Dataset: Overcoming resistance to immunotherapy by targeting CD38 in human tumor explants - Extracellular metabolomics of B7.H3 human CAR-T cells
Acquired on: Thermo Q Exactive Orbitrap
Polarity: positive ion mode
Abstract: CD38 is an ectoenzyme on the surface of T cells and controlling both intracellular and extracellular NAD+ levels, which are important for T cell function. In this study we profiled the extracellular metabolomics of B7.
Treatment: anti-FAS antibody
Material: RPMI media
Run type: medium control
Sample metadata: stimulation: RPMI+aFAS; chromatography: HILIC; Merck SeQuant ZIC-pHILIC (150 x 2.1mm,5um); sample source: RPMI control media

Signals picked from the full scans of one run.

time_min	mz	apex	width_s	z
1.65	455.335	5.8e5	16	-
1.65	810.558	5.6e5	13	1
1.65	684.203	5.4e5	13	1
1.65	747.594	4.4e5	8	-
1.65	388.379	4.1e5	13	-
1.65	217.120	4.0e5	8	-
1.65	850.251	3.6e5	17	1
1.65	556.442	3.5e5	12	-
1.65	702.500	2.7e5	14	-
1.67	760.585	2.8e6	14	1
1.67	628.183	2.4e6	12	1
1.67	808.586	2.0e6	13	1
1.67	786.601	1.9e6	14	1
1.67	810.600	1.7e6	13	1
1.67	452.285	1.5e6	13	1
1.67	678.479	1.3e6	12	1
1.67	590.427	1.2e6	14	1
1.67	634.453	1.2e6	12	1
1.67	546.401	1.2e6	12	1
1.67	450.380	1.1e6	13	1
1.67	722.506	1.1e6	10	1
1.67	788.616	1.1e6	13	1
1.67	806.571	1.0e6	12	1
1.67	782.570	9.6e5	13	1
1.67	460.295	8.8e5	12	1
1.67	758.570	8.7e5	14	1
1.67	766.532	8.0e5	12	1
1.67	741.641	8.0e5	8	-
1.67	784.585	7.8e5	13	1
1.67	812.615	7.8e5	13	1
1.67	468.390	7.3e5	15	1
1.67	223.064	7.2e5	15	-
1.67	660.578	6.4e5	13	1
1.67	380.337	6.3e5	14	-
1.67	297.083	6.2e5	14	-
1.67	480.317	6.0e5	14	-
1.67	614.448	5.4e5	10	1
1.67	458.348	5.3e5	13	-
1.67	482.406	4.8e5	16	-
1.67	512.417	4.7e5	15	-
1.67	658.474	4.6e5	10	1
1.67	732.553	4.5e5	13	-
1.67	832.587	4.4e5	13	1
1.67	341.305	4.3e5	13	-
1.67	813.685	4.3e5	13	1
1.67	777.234	4.2e5	12	1
1.67	718.565	4.0e5	9	-
1.67	614.573	3.9e5	20	-
1.67	854.584	3.8e5	12	1
1.67	420.332	3.6e5	16	-
1.67	548.348	3.5e5	14	-
1.67	526.432	3.4e5	13	-
1.67	610.185	3.3e5	10	-
1.67	688.609	3.2e5	16	1
1.67	818.577	3.1e5	8	1
1.67	79.399	3.0e5	8	-
1.67	679.568	2.8e5	6	-
1.67	458.323	2.7e5	8	-
1.67	518.337	2.7e5	12	-
1.67	403.248	2.7e5	8	-
1.69	703.575	2.2e6	13	1
1.69	387.311	1.6e6	14	1
1.69	719.561	1.3e6	13	1
1.69	390.322	9.7e5	15	1
1.69	424.364	8.8e5	12	-
1.69	369.352	8.2e5	17	1
1.69	701.560	8.0e5	13	1
1.69	504.322	7.5e5	12	1
1.69	502.375	7.2e5	15	1
1.69	566.303	6.4e5	13	1
1.69	570.422	5.5e5	12	1
1.69	438.380	5.5e5	15	-
1.69	584.243	5.2e5	12	-
1.69	399.252	5.1e5	13	-
1.69	526.396	4.7e5	10	-
1.69	790.547	4.2e5	10	1
1.69	811.668	4.0e5	20	1
1.69	474.310	3.9e5	14	-
1.69	76.285	3.8e5	10	-
1.69	451.289	3.8e5	9	-
1.69	690.533	3.6e5	12	-
1.69	433.353	3.5e5	10	-
1.69	79.400	3.4e5	8	-
1.69	785.652	3.0e5	14	1
1.69	774.599	2.8e5	12	-
1.69	348.311	2.7e5	10	-
1.71	713.609	3.0e6	10	-
1.71	422.348	2.2e6	14	1
1.71	798.534	1.1e6	12	1
1.71	415.342	6.9e5	14	-
1.71	331.284	6.9e5	16	-
1.71	413.307	5.5e5	10	-
1.71	416.267	4.3e5	12	-
1.71	319.285	3.5e5	9	-
1.71	670.384	3.3e5	12	-
1.71	732.615	3.1e5	10	-
1.71	350.327	3.1e5	15	-
1.71	76.284	3.0e5	9	-
1.71	363.311	2.8e5	9	-
1.71	669.548	2.7e5	6	-
